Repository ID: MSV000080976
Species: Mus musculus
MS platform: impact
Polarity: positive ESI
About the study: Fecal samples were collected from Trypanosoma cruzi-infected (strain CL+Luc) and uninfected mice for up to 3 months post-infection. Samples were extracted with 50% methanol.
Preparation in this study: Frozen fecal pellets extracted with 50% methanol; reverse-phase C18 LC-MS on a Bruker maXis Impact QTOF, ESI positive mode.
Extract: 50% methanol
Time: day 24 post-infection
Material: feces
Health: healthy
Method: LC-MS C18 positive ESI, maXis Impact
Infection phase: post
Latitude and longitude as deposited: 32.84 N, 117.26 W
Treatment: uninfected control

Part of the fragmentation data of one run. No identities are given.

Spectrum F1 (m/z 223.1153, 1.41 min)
84.086|0.12
86.102|0.08
103.058|0.24
105.046|0.04
107.052|0.07
110.074|0.04
116.075|0.04
120.085|1.00
121.086|0.07
123.049|0.04
130.068|0.05
130.088|0.07
136.079|0.04
152.956|0.04
174.988|0.08
175.123|0.08
176.982|0.05
184.971|0.06

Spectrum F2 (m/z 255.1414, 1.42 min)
84.086|0.16
107.052|0.07
110.074|0.12
116.076|0.07
119.054|0.07
120.086|0.16
128.006|0.07
130.090|0.13
136.079|0.09
141.105|0.09
175.121|0.11
198.933|0.21
216.942|0.14
234.955|1.00
235.954|0.15
236.949|0.11
247.016|0.09
252.967|0.23

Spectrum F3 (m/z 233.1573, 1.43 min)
72.088|0.07
74.066|1.00
75.071|0.07
84.049|0.13
84.087|0.16
86.102|0.94
87.106|0.08
110.075|0.04
120.085|0.11
124.116|0.05
126.132|0.04
129.106|0.08
130.088|0.06
132.106|0.50
142.126|0.11
169.138|0.10
187.145|0.11
216.943|0.06

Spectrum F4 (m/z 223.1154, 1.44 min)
70.070|0.06
84.086|0.21
103.059|0.26
107.055|0.04
110.075|0.07
119.077|0.06
120.085|1.00
121.087|0.09
123.047|0.04
130.070|0.07
130.089|0.06
154.946|0.03
158.061|0.05
158.099|0.08
170.966|0.03
174.988|0.05
175.122|0.05
205.103|0.04

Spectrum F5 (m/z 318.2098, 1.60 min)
72.086|0.18
84.050|0.15
84.086|0.08
86.102|1.00
124.046|0.11
129.068|0.06
129.108|0.10
130.054|0.10
130.089|0.09
132.104|0.11
143.122|0.32
148.064|0.09
152.038|0.10
169.068|0.07
173.130|0.10
185.169|0.17
197.135|0.06
201.128|0.07

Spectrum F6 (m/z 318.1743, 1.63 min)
72.087|0.15
84.049|0.24
84.087|0.10
86.102|1.00
102.059|0.11
120.084|0.10
124.046|0.10
130.053|0.12
130.088|0.16
141.069|0.11
143.121|0.37
148.065|0.13
159.094|0.18
170.051|0.14
173.133|0.11
175.121|0.11
185.168|0.18
201.125|0.13

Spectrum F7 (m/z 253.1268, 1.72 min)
70.068|0.08
84.086|0.20
103.058|0.09
110.076|0.13
116.076|0.07
119.052|0.07
120.085|0.67
121.088|0.07
136.080|0.09
137.050|0.88
138.055|0.07
166.092|0.12
198.933|0.20
213.925|0.07
216.944|0.25
234.955|1.00
235.954|0.15
236.952|0.10

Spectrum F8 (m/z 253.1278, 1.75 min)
84.049|0.05
84.087|0.09
107.053|0.05
110.074|0.08
120.085|0.65
121.088|0.06
136.079|0.11
137.049|0.88
144.083|0.05
166.090|0.13
169.938|0.08
175.123|0.05
198.932|0.12
213.926|0.06
216.944|0.15
234.955|1.00
235.955|0.09
236.954|0.12

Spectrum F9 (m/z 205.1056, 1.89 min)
91.059|0.12
115.060|0.18
117.062|0.16
118.069|0.89
130.069|0.27
132.085|0.34
142.069|0.30
143.076|0.39
144.048|0.11
144.084|0.43
146.064|1.00
147.067|0.06
156.977|0.12
159.095|0.16
162.061|0.12
170.062|0.25
174.989|0.16
188.074|0.16

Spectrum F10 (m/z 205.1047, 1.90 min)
84.088|0.07
91.060|0.11
115.058|0.21
117.063|0.15
118.070|1.00
119.073|0.05
130.068|0.15
132.085|0.30
142.069|0.21
143.077|0.45
144.085|0.49
146.064|0.97
147.064|0.05
155.064|0.09
159.097|0.17
170.063|0.23
174.988|0.10
188.074|0.22

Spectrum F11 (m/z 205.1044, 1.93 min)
91.060|0.08
115.058|0.16
117.064|0.11
118.069|0.88
130.069|0.19
132.085|0.26
142.069|0.23
143.077|0.47
144.084|0.55
146.064|1.00
147.067|0.05
155.065|0.05
159.094|0.17
160.079|0.05
162.060|0.05
170.063|0.16
174.990|0.05
188.073|0.13

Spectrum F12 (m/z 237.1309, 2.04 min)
70.070|0.06
72.086|0.03
84.085|0.05
86.102|0.04
103.060|0.08
107.053|0.16
120.085|1.00
121.087|0.05
129.109|0.04
149.064|0.04
166.089|0.09
169.936|0.04
175.123|0.04
198.930|0.03
216.941|0.07
234.953|0.20

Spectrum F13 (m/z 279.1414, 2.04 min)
70.071|0.06
72.087|0.08
84.085|0.13
91.059|0.15
100.081|0.10
116.075|0.18
118.091|0.07
119.054|0.13
120.086|0.18
123.085|0.09
129.107|0.07
136.080|1.00
137.085|0.08
147.048|0.10
169.940|0.08
186.939|0.10
213.925|0.07
263.906|0.06

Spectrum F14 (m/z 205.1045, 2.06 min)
91.059|0.07
115.058|0.15
117.062|0.15
118.069|1.00
119.072|0.05
130.069|0.19
132.085|0.35
142.069|0.26
143.077|0.49
144.085|0.46
145.088|0.03
146.064|0.92
147.068|0.06
155.065|0.05
159.095|0.17
170.064|0.16
188.074|0.15

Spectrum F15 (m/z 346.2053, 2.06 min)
72.086|0.24
84.049|0.14
84.086|0.09
86.101|1.00
102.060|0.07
126.059|0.07
173.132|0.08
183.115|0.07
185.094|0.07
185.168|0.45
186.115|0.15
197.134|0.08
201.127|0.09
215.141|0.08
233.118|0.08
242.147|0.07
247.130|0.07
248.162|0.07

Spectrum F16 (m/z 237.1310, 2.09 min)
70.072|0.03
84.086|0.04
103.059|0.08
107.055|0.07
110.075|0.03
120.085|1.00
121.088|0.06
130.092|0.04
131.054|0.05
166.090|0.16
203.943|0.04
216.944|0.04
234.954|0.11

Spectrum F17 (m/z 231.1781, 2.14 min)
69.077|0.13
72.087|0.24
84.085|0.12
84.966|0.04
86.102|1.00
87.105|0.07
110.075|0.04
120.084|0.06
130.069|0.05
130.089|0.05
131.096|0.04
147.118|0.04
159.095|0.04
159.120|0.03
170.063|0.05

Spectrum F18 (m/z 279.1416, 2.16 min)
80.054|0.06
84.085|0.05
86.100|0.06
91.059|0.14
100.080|0.11
108.085|0.05
110.076|0.06
116.074|0.32
118.091|0.10
119.054|0.21
120.084|0.30
123.083|0.15
129.108|0.06
130.096|0.06
136.080|1.00
137.084|0.11
175.123|0.10
236.949|0.06

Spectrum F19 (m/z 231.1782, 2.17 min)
69.075|0.07
70.071|0.04
72.086|0.40
73.091|0.04
84.052|0.04
84.086|0.09
86.101|1.00
87.104|0.04
91.058|0.04
110.076|0.06
116.072|0.04
120.086|0.08
132.087|0.06
132.105|0.06
142.069|0.05
147.116|0.04
170.064|0.08
216.945|0.06

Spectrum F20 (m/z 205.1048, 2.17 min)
91.059|0.06
115.059|0.18
117.062|0.10
117.072|0.09
118.069|0.93
119.073|0.06
130.069|0.19
132.085|0.30
142.069|0.24
143.077|0.44
144.084|0.43
145.088|0.04
146.064|1.00
147.067|0.07
155.064|0.05
159.096|0.17
170.064|0.20
188.074|0.16

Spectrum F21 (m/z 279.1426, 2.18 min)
82.071|0.06
84.086|0.08
91.059|0.12
100.081|0.19
107.055|0.05
110.076|0.13
116.074|0.29
118.089|0.12
119.054|0.24
120.084|0.28
123.082|0.15
130.069|0.08
136.080|1.00
147.117|0.08
158.098|0.07
175.123|0.06
235.951|0.06
236.954|0.06

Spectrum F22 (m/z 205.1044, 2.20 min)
91.060|0.08
115.059|0.20
116.065|0.05
117.063|0.17
118.069|1.00
119.072|0.06
130.070|0.18
132.085|0.30
142.069|0.24
143.077|0.46
144.084|0.48
145.086|0.04
146.064|0.96
147.067|0.06
155.064|0.04
159.096|0.18
170.064|0.17
188.074|0.16

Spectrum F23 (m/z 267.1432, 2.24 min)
70.072|0.08
74.065|0.20
84.086|0.10
86.101|0.11
107.054|0.08
110.077|0.10
120.085|1.00
122.073|0.06
129.107|0.10
130.072|0.07
130.089|0.10
131.052|0.07
144.085|0.07
146.066|0.09
149.064|0.07
158.101|0.10
166.089|0.17
175.120|0.09

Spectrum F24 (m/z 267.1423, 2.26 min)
74.066|0.12
84.047|0.04
84.084|0.04
86.101|0.05
91.058|0.04
103.059|0.08
110.074|0.13
119.077|0.04
120.085|1.00
129.108|0.06
130.092|0.05
136.077|0.05
147.115|0.04
158.099|0.05
166.089|0.33
167.094|0.04
175.122|0.06
176.111|0.04

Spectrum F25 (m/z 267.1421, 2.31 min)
74.065|0.19
84.050|0.03
84.087|0.07
86.101|0.04
91.059|0.04
103.059|0.09
110.076|0.07
120.085|1.00
121.089|0.06
129.107|0.04
130.091|0.03
131.053|0.05
136.080|0.03
146.063|0.03
158.096|0.03
166.089|0.16

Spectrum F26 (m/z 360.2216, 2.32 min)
72.086|0.11
84.086|0.20
86.102|1.00
87.104|0.07
101.077|0.07
102.060|0.07
110.076|0.09
129.107|0.16
130.090|0.17
136.081|0.26
148.064|0.09
173.097|0.09
175.122|0.07
185.170|0.23
215.140|0.12
231.103|0.10
260.108|0.11
304.095|0.09

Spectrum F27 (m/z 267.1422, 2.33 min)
72.086|0.04
74.066|0.20
84.049|0.04
84.085|0.07
86.102|0.05
103.059|0.07
107.054|0.05
110.076|0.13
120.085|1.00
121.087|0.08
129.104|0.05
130.069|0.04
130.090|0.06
136.079|0.05
156.080|0.06
158.101|0.05
166.090|0.27
176.111|0.04

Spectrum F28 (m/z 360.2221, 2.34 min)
72.086|0.24
84.050|0.12
84.085|0.20
86.101|1.00
110.076|0.11
129.106|0.31
130.092|0.18
133.065|0.10
136.080|0.32
147.117|0.14
148.065|0.20
159.081|0.12
162.061|0.11
173.096|0.19
185.168|0.50
201.088|0.13
261.147|0.17
304.096|0.15

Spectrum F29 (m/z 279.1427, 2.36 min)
70.070|0.09
84.086|0.06
86.101|0.17
91.059|0.22
100.080|0.14
110.074|0.08
116.076|0.31
118.090|0.09
119.053|0.25
120.085|0.46
121.088|0.09
123.083|0.31
129.105|0.06
130.091|0.09
136.080|1.00
137.083|0.07
147.115|0.08
166.090|0.08

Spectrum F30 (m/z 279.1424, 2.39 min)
70.071|0.13
84.085|0.12
86.102|0.07
91.059|0.20
100.081|0.05
110.075|0.12
116.074|0.26
119.053|0.23
120.085|0.45
123.083|0.17
129.106|0.07
130.091|0.05
136.080|1.00
137.081|0.07
147.116|0.05
166.092|0.06
175.124|0.05
244.168|0.05

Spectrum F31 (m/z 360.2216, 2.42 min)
72.087|0.17
84.050|0.12
84.085|0.19
86.101|1.00
102.060|0.17
129.107|0.29
130.056|0.13
130.091|0.26
147.117|0.21
148.064|0.25
173.095|0.18
183.080|0.15
185.170|0.50
201.091|0.14
204.138|0.14
215.141|0.13
260.106|0.13
304.094|0.36

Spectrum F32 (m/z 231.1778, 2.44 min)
70.071|0.35
72.086|0.42
84.087|0.23
86.101|1.00
87.104|0.08
103.058|0.11
110.076|0.12
112.091|0.05
116.075|0.61
117.079|0.08
120.086|0.19
129.107|0.08
130.068|0.09
130.092|0.13
147.117|0.11
158.096|0.15
159.096|0.09
175.122|0.22

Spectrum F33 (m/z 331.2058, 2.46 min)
70.071|0.29
72.086|0.45
84.049|0.46
84.086|0.27
86.101|1.00
102.059|0.42
110.076|0.29
129.105|0.45
130.091|0.29
132.106|0.43
136.080|0.45
141.106|0.26
147.118|0.29
155.086|0.37
166.051|0.34
175.121|0.39
185.169|0.32
242.153|0.30

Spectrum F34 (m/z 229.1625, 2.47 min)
69.076|0.08
70.071|0.41
72.086|0.17
84.086|0.15
86.102|1.00
87.098|0.04
103.060|0.04
110.076|0.14
112.090|0.04
116.075|0.90
117.075|0.05
120.084|0.04
129.107|0.04
130.069|0.04
130.093|0.10
147.117|0.09
158.099|0.05
175.122|0.28

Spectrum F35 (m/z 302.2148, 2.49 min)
70.071|0.18
72.086|0.38
84.087|0.28
86.102|1.00
102.097|0.11
110.076|0.15
116.075|0.13
120.085|0.13
126.097|0.27
129.106|0.19
130.091|0.23
136.077|0.15
147.117|0.17
159.117|0.40
175.123|0.23
185.169|0.42
187.111|0.36
203.144|0.14

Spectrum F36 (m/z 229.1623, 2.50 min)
69.076|0.07
70.071|0.45
72.087|0.12
84.085|0.09
86.102|0.96
87.105|0.04
110.076|0.12
112.092|0.04
116.075|1.00
117.078|0.07
129.106|0.04
130.099|0.06
158.097|0.06
175.122|0.18

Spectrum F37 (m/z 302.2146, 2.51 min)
70.071|0.15
72.086|0.45
84.086|0.25
86.102|1.00
100.081|0.22
102.096|0.15
110.073|0.17
126.095|0.20
129.105|0.24
130.091|0.19
136.081|0.11
147.116|0.17
154.089|0.11
158.096|0.10
159.116|0.37
175.122|0.21
185.168|0.28
187.111|0.28

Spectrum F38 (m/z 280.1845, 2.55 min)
70.071|0.55
74.066|0.20
84.049|0.19
84.086|0.62
86.102|0.75
101.074|0.20
110.076|0.24
116.074|0.15
120.085|0.14
129.107|0.70
130.090|0.66
136.080|0.44
142.126|0.39
147.117|0.41
171.117|0.39
187.147|1.00
195.116|0.16
248.164|0.42

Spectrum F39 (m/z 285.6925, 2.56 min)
70.071|0.78
72.086|0.41
84.086|0.66
86.102|0.72
110.076|0.66
115.090|0.49
120.085|0.25
129.106|0.64
130.090|1.00
136.067|0.38
141.107|0.89
143.086|0.57
143.122|0.34
147.118|0.80
169.100|0.82
175.123|0.48
218.154|0.41
240.136|0.48

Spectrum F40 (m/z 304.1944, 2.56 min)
72.086|0.35
74.066|0.30
84.086|0.21
86.102|1.00
100.081|0.89
102.096|0.20
120.085|0.14
129.106|0.45
130.091|0.18
132.106|0.33
145.101|0.59
146.086|0.15
147.116|0.14
173.097|0.16
185.168|0.23
187.146|0.15
203.142|0.17
233.152|0.21

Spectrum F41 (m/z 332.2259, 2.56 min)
72.087|0.20
84.050|0.22
84.087|0.11
86.102|1.00
102.059|0.17
110.075|0.13
129.106|0.10
130.091|0.16
132.106|0.14
136.080|0.12
147.116|0.14
155.085|0.12
159.095|0.15
173.096|0.12
185.168|0.31
187.112|0.12
199.186|0.11
233.153|0.09

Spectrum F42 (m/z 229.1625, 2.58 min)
69.075|0.06
70.071|0.39
72.087|0.15
84.085|0.11
86.101|0.75
110.076|0.05
116.075|1.00
117.078|0.03
129.105|0.03
130.091|0.04
147.117|0.04
175.123|0.06

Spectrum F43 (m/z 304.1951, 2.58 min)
72.087|0.29
74.066|0.38
84.085|0.16
86.102|0.85
100.080|1.00
110.071|0.18
127.090|0.14
129.106|0.26
130.090|0.14
132.106|0.53
136.079|0.21
145.101|0.96
146.085|0.23
173.095|0.14
185.169|0.17
187.148|0.14
203.142|0.13
233.153|0.19

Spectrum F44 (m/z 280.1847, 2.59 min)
70.071|0.55
74.066|0.24
84.049|0.25
84.086|0.56
86.101|0.62
101.074|0.19
110.076|0.22
120.086|0.18
129.107|0.62
130.091|0.89
136.080|0.33
142.126|0.41
143.123|0.15
147.116|0.65
171.117|0.45
175.123|0.17
187.148|1.00
248.163|0.52

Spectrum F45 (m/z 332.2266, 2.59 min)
72.086|0.20
84.050|0.18
84.086|0.11
86.102|1.00
102.059|0.34
110.072|0.08
129.106|0.18
130.090|0.23
132.106|0.22
136.077|0.09
147.117|0.14
155.085|0.20
173.096|0.27
175.121|0.10
185.168|0.29
187.112|0.09
197.132|0.14
243.136|0.11

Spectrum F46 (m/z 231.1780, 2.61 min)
69.075|0.04
70.071|0.38
72.086|1.00
73.090|0.04
84.086|0.16
86.101|0.82
87.105|0.04
110.075|0.05
116.075|0.90
117.079|0.04
120.086|0.04
129.106|0.03
130.091|0.09
132.106|0.09
136.081|0.03
147.117|0.04
175.121|0.03

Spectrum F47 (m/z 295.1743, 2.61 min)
69.075|0.08
70.071|0.13
72.086|0.06
84.048|0.07
84.086|0.17
86.101|1.00
110.076|0.13
116.075|0.07
120.085|0.30
123.049|0.10
129.105|0.12
130.090|0.14
136.079|0.45
147.116|0.16
158.096|0.07
165.059|0.19
175.122|0.11
182.084|0.08

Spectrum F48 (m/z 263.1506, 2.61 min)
84.050|0.18
84.086|0.15
86.101|1.00
110.076|0.17
120.085|0.20
129.106|0.09
130.069|0.11
130.090|0.15
132.085|0.31
133.036|0.10
136.080|0.13
137.064|0.35
142.070|0.19
144.085|0.30
150.061|0.12
159.096|0.38
170.064|0.56
188.077|0.10

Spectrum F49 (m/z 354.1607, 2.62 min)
86.102|0.05
107.997|0.06
110.075|0.07
118.037|0.15
120.085|0.12
129.107|0.08
130.037|0.09
130.090|0.04
136.079|0.07
147.062|1.00
147.117|0.04
148.065|0.08
152.075|0.05
164.074|0.04
207.064|0.05
224.091|0.15
259.112|0.05
336.144|0.11

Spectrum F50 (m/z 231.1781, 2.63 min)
70.071|0.23
72.086|1.00
73.090|0.03
84.086|0.08
86.102|0.57
116.075|0.65
117.078|0.04
120.085|0.03
130.090|0.04
132.106|0.10

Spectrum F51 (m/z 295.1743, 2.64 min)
69.076|0.09
70.071|0.08
84.086|0.14
86.102|1.00
119.053|0.06
120.085|0.30
123.048|0.12
129.106|0.13
130.090|0.16
136.079|0.42
137.065|0.09
147.117|0.22
158.096|0.07
165.057|0.18
166.091|0.07
175.123|0.11
182.086|0.09
206.120|0.08

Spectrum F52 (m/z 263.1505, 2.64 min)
84.049|0.11
84.085|0.13
86.102|1.00
104.057|0.14
110.077|0.10
116.076|0.10
120.085|0.31
129.107|0.08
130.093|0.08
132.085|0.14
133.036|0.11
137.064|0.13
142.068|0.09
144.084|0.18
159.096|0.20
170.064|0.39
175.122|0.10
188.074|0.09

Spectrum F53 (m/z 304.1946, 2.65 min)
72.087|0.14
74.065|0.20
84.050|0.10
84.086|0.20
86.101|0.39
100.080|1.00
101.077|0.11
110.076|0.24
129.106|0.14
130.091|0.15
132.106|0.34
136.080|0.10
137.111|0.18
145.101|0.50
146.086|0.31
175.122|0.10
245.132|0.11
264.210|0.10

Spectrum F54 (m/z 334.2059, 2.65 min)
74.066|0.13
84.049|0.16
86.102|0.28
102.059|0.38
112.080|0.17
130.091|1.00
132.106|0.26
136.079|0.07
155.086|0.13
157.101|0.15
173.096|0.26
175.112|0.32
187.148|0.09
197.131|0.14
215.143|0.07
233.153|0.17
243.139|0.09
272.164|0.07

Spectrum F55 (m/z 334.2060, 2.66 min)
74.066|0.16
84.049|0.16
86.101|0.27
102.060|0.30
112.080|0.18
130.090|1.00
131.093|0.07
132.106|0.25
155.085|0.12
157.101|0.15
173.096|0.22
175.112|0.35
187.149|0.09
197.131|0.10
203.106|0.08
215.143|0.07
233.153|0.17
243.137|0.07

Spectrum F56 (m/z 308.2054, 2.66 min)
84.086|0.09
86.102|0.08
110.076|0.07
129.106|0.07
130.091|0.08
137.111|1.00
138.115|0.08
150.119|0.05
175.122|0.05
205.172|0.05
220.183|0.11
221.168|0.39
222.171|0.06
222.200|0.07
262.194|0.15
264.209|0.65
265.214|0.09
266.189|0.35

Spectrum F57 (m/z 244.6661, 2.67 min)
70.071|0.30
72.086|0.27
84.049|0.17
84.086|1.00
86.102|0.61
110.075|0.40
116.074|0.24
120.084|0.17
129.107|0.28
130.070|0.15
130.090|0.57
147.116|0.24
151.048|0.16
156.084|0.20
175.122|0.36
182.067|0.38
217.101|0.18
230.107|0.22

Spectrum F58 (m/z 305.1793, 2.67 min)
84.086|0.11
86.102|0.17
100.080|0.54
110.075|0.13
129.107|0.09
130.091|0.10
132.106|0.11
136.080|0.08
137.111|1.00
145.101|0.14
146.084|0.16
150.062|0.12
175.123|0.08
220.184|0.13
221.168|0.45
262.194|0.20
264.211|0.75
266.190|0.34

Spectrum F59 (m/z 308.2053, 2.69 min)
84.086|0.08
86.102|0.08
110.076|0.04
129.107|0.03
130.090|0.05
137.111|1.00
138.114|0.09
150.120|0.04
205.173|0.05
220.184|0.09
221.168|0.40
222.171|0.04
222.200|0.06
262.194|0.14
264.210|0.60
265.213|0.09
266.189|0.31
290.189|0.05

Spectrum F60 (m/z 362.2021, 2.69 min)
74.066|0.13
84.049|0.16
86.101|0.40
101.076|0.16
102.059|0.25
110.076|0.22
132.106|0.30
140.075|0.71
141.071|0.13
158.086|0.19
159.082|0.15
168.070|0.19
185.095|0.26
197.132|0.31
200.131|0.14
203.105|1.00
231.100|0.18
243.138|0.25

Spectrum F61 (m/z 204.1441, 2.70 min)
77.043|0.03
84.086|0.27
86.102|0.12
91.060|0.04
93.076|0.06
95.054|0.04
103.059|0.45
104.059|0.04
105.047|0.04
110.078|0.04
120.085|1.00
121.089|0.08
129.106|0.05
130.091|0.26
132.048|0.05
147.115|0.07
178.053|0.09

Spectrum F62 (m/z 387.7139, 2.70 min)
70.070|0.14
84.049|0.12
84.086|0.14
86.101|0.23
102.059|0.12
129.107|0.22
130.091|0.17
132.106|0.17
147.116|0.37
157.102|0.12
159.081|0.18
185.058|0.13
187.074|0.13
201.127|0.26
239.105|0.18
244.168|1.00
245.171|0.16
331.200|0.23

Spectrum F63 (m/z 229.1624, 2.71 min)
70.071|0.33
72.087|0.32
84.086|0.08
86.102|0.55
110.076|0.04
116.075|1.00
117.078|0.05
120.085|0.04
130.091|0.06
141.107|0.04

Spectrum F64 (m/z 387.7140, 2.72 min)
70.072|0.22
84.050|0.16
84.086|0.16
86.102|0.41
102.060|0.20
129.107|0.30
130.090|0.23
132.105|0.20
141.070|0.17
147.117|0.43
157.101|0.19
159.081|0.34
187.075|0.19
201.127|0.26
239.105|0.21
244.169|1.00
245.171|0.17
331.200|0.25

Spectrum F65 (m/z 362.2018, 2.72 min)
84.049|0.19
84.086|0.13
86.102|0.81
102.060|0.30
129.107|0.13
132.106|0.32
140.075|0.81
141.072|0.14
158.087|0.23
159.082|0.14
168.069|0.22
185.096|0.26
197.133|0.29
199.185|0.21
200.132|0.24
203.106|1.00
231.102|0.14
243.137|0.35

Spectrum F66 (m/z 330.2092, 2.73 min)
70.071|0.44
84.049|0.18
84.087|0.22
86.101|1.00
102.060|0.33
110.075|0.56
116.074|0.27
120.085|0.17
127.091|0.18
129.107|0.31
130.092|0.31
136.081|0.17
147.117|0.33
152.073|0.22
173.096|0.35
175.123|0.20
197.131|0.19
217.122|0.82

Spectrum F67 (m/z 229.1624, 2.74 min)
70.071|0.28
72.086|0.42
84.086|0.17
86.101|0.55
110.076|0.04
116.075|1.00
117.078|0.04
120.085|0.07
129.107|0.05
130.091|0.10
141.107|0.04
147.118|0.06
210.080|0.04

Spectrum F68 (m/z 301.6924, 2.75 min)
70.070|0.50
72.087|0.45
84.049|0.23
84.086|0.36
86.101|1.00
110.076|0.55
116.075|0.54
129.106|0.51
130.091|0.45
136.067|0.43
141.106|0.25
147.117|0.52
158.096|0.35
173.132|0.42
175.122|0.67
201.128|0.27
229.158|0.35
272.174|0.19

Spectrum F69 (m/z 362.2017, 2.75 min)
74.067|0.16
84.050|0.25
84.085|0.16
86.102|1.00
102.060|0.26
110.075|0.26
129.107|0.21
132.106|0.21
136.080|0.22
140.075|0.50
147.116|0.18
158.087|0.21
159.082|0.20
186.117|0.24
197.132|0.24
200.131|0.43
203.106|0.67
243.137|0.25

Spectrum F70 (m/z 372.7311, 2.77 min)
70.071|0.10
84.049|0.09
86.102|1.00
101.076|0.08
110.076|0.10
116.075|0.11
129.106|0.11
136.079|0.09
143.122|0.07
145.065|0.08
147.116|0.08
158.097|0.08
159.080|0.08
175.122|0.27
187.111|0.09
199.184|0.26
269.128|0.13
286.153|0.12

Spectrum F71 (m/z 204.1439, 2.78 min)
77.045|0.04
84.086|0.35
86.101|0.04
91.059|0.06
93.075|0.07
95.054|0.04
103.059|0.51
105.049|0.05
110.076|0.05
116.054|0.05
120.085|1.00
121.088|0.05
129.107|0.04
130.090|0.16
134.063|0.09
144.049|0.07
147.118|0.07
162.059|0.35

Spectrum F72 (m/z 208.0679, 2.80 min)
116.054|0.13
134.064|0.17
144.049|0.26
148.043|0.08
162.059|1.00
163.062|0.06

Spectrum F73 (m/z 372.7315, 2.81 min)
70.070|0.08
84.050|0.07
84.086|0.12
86.102|1.00
102.060|0.07
110.076|0.10
120.085|0.06
129.107|0.11
130.054|0.19
130.092|0.09
136.079|0.07
147.081|0.18
148.064|0.09
162.059|0.25
175.123|0.14
187.113|0.10
199.183|0.29
261.148|0.10

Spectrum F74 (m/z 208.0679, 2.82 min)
116.054|0.14
134.064|0.17
144.049|0.27
148.043|0.08
162.059|1.00
163.062|0.06
